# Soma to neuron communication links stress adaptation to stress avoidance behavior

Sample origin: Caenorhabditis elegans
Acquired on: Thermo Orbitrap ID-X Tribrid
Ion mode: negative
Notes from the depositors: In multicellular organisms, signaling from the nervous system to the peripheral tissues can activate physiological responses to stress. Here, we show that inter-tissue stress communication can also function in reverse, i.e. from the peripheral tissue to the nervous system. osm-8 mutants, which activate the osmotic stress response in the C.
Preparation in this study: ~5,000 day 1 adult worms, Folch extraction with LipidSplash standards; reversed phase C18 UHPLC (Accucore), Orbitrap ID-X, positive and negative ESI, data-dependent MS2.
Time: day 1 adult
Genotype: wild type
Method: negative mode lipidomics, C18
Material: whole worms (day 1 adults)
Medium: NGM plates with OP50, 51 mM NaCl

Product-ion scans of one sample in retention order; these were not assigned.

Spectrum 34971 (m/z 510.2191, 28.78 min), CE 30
56.235 22
61.055 22
61.988 100
76.806 24
82.785 22
103.650 19
135.623 22
158.975 21

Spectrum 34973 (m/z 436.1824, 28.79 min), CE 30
55.472 22
61.988 100
62.696 25
73.579 29
89.800 23
103.570 26

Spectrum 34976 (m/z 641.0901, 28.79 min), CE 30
94.997 100
158.975 62
160.169 57
338.874 62

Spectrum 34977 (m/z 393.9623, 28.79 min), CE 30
57.035 39
61.988 100
170.204 32
217.003 80

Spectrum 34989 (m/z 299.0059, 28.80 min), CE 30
59.014 16
87.009 8
217.003 100

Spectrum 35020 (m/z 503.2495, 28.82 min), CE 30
59.014 100
61.988 86
184.076 71
388.232 84

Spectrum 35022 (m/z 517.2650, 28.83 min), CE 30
59.014 93
65.559 100
98.566 80
269.526 70
422.427 71

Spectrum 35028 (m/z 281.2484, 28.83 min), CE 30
281.183 1
281.249 100
281.312 1
281.330 1

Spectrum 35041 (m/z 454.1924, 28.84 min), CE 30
59.013 20
61.988 100
184.902 21
191.177 20
202.826 20

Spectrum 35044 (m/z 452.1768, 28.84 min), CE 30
56.185 21
58.815 20
61.988 100
90.644 19

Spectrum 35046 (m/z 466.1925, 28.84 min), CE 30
61.988 100
132.040 25
218.944 30
428.253 25

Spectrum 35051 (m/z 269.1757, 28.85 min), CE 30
100.612 70
269.179 100

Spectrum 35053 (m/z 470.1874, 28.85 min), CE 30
61.988 100
62.705 20
72.128 23
125.584 20
170.254 24
449.466 22

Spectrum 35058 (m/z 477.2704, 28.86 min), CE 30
59.014 100
61.988 60
66.034 35
90.923 34
109.856 31
113.061 49

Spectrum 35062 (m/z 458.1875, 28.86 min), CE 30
61.988 100
156.819 27
161.926 31
161.945 30
360.248 30

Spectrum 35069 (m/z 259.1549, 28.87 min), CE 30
59.014 100
73.030 27
87.009 83
171.106 27
216.215 27
259.152 62

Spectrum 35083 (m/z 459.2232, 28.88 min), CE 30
54.790 38
59.014 100
106.318 45
106.673 43
284.560 44
459.230 51

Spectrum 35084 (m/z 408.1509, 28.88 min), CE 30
61.988 100
72.501 23
79.040 21
202.853 22

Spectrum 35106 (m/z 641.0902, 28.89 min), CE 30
100.934 100
154.146 59
169.877 72
327.778 58
543.060 69
564.272 69
615.407 60

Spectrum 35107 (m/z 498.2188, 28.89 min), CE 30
61.988 100
190.081 22
330.033 24
334.975 23
424.030 23
438.177 22

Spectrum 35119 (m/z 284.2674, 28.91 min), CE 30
86.983 9
154.113 9
260.122 10
284.268 100

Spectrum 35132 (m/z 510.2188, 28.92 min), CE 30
59.342 28
61.988 100

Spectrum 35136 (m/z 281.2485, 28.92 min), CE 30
281.141 1
281.183 1
281.249 100
281.330 1

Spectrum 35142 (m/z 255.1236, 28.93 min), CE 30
87.009 64
255.122 100

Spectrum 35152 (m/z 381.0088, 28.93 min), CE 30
61.988 31
85.987 17
217.004 100
287.973 16

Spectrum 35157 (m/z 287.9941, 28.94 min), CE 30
59.014 100
69.987 13
108.056 14
227.972 16

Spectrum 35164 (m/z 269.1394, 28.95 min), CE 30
143.071 100

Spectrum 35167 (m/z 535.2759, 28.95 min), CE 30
61.988 100
99.045 78
100.934 73
142.570 91

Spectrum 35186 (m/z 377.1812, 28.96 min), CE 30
55.081 40
59.014 100
61.988 44
73.077 44
103.084 42
131.881 43
364.396 43

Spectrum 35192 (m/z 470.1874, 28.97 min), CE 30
61.988 100
108.047 21
173.864 23
305.251 23
312.995 20

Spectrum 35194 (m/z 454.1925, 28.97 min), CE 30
52.344 18
55.464 20
58.396 16
61.988 100
173.460 20
185.087 19

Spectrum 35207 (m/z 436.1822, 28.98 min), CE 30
61.988 100
125.323 17
156.118 22
237.876 24
345.634 24

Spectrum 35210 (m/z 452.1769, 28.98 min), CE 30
50.017 27
59.610 24
61.988 100
107.376 28
108.231 28
147.366 25
304.251 25

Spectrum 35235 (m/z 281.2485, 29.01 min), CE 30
281.141 1
281.183 1
281.249 100
281.312 1
281.330 1

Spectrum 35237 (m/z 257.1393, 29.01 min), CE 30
77.087 48
137.061 65
153.093 71
179.829 54
257.141 100

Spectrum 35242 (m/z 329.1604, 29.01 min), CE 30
59.014 100
87.009 31
113.061 28
329.163 74

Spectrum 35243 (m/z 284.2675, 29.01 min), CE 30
59.014 12
73.046 9
77.974 8
156.166 10
284.268 100

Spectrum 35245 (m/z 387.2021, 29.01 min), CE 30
57.035 24
59.014 100
87.009 25
141.017 53
387.206 63

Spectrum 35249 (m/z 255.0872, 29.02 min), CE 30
117.041 100

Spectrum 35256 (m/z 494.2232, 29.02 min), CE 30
61.988 100
138.958 19
192.937 19
233.864 19
373.741 20

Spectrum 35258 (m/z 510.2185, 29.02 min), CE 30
61.988 100
62.074 21
136.022 21
499.727 19

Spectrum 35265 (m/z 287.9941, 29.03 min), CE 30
59.014 100
227.974 16
255.780 10

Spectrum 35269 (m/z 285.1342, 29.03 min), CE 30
59.014 100

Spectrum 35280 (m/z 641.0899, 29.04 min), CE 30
94.997 65
100.934 69
132.943 53
158.976 100
173.025 78
481.919 64
543.052 56

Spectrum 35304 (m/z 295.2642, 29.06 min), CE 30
66.620 9
102.216 9
235.972 9
246.578 8
295.264 100

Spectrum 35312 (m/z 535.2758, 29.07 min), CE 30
61.988 100
100.933 53
272.872 49
422.332 55
473.078 49
503.133 58

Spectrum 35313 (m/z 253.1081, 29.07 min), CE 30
51.583 29
67.964 22
209.155 100

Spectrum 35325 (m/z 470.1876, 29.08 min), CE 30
56.547 30
61.988 100
104.700 22
105.620 21
111.812 22
147.107 22
192.443 24
220.143 25
402.650 24

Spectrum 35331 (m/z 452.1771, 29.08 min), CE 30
61.988 100
145.420 30
173.057 31
173.482 28
440.563 29

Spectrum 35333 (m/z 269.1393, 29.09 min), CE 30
62.005 100

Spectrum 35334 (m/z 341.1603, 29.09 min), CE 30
51.974 100

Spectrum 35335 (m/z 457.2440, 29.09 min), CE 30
59.014 100
104.877 39
186.876 42
217.003 68
270.850 36

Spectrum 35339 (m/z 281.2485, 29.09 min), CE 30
281.141 1
281.183 1
281.249 100
281.330 1

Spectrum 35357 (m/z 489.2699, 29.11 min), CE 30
59.014 100
64.638 48
87.009 63
93.145 50
117.891 52
192.619 51
237.315 47

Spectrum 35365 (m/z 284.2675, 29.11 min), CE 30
57.612 8
64.662 9
89.848 9
115.365 11
119.976 11
134.443 10
284.268 100

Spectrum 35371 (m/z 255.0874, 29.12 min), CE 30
70.948 100

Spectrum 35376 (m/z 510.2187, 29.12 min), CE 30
61.988 100
100.941 21
358.139 24
436.237 25

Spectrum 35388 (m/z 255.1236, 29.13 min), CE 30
126.830 100

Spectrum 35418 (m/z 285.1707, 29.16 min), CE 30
59.014 100
82.033 47
121.030 68
227.134 49
285.170 55

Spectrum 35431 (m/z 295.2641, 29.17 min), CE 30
295.227 12
295.264 100
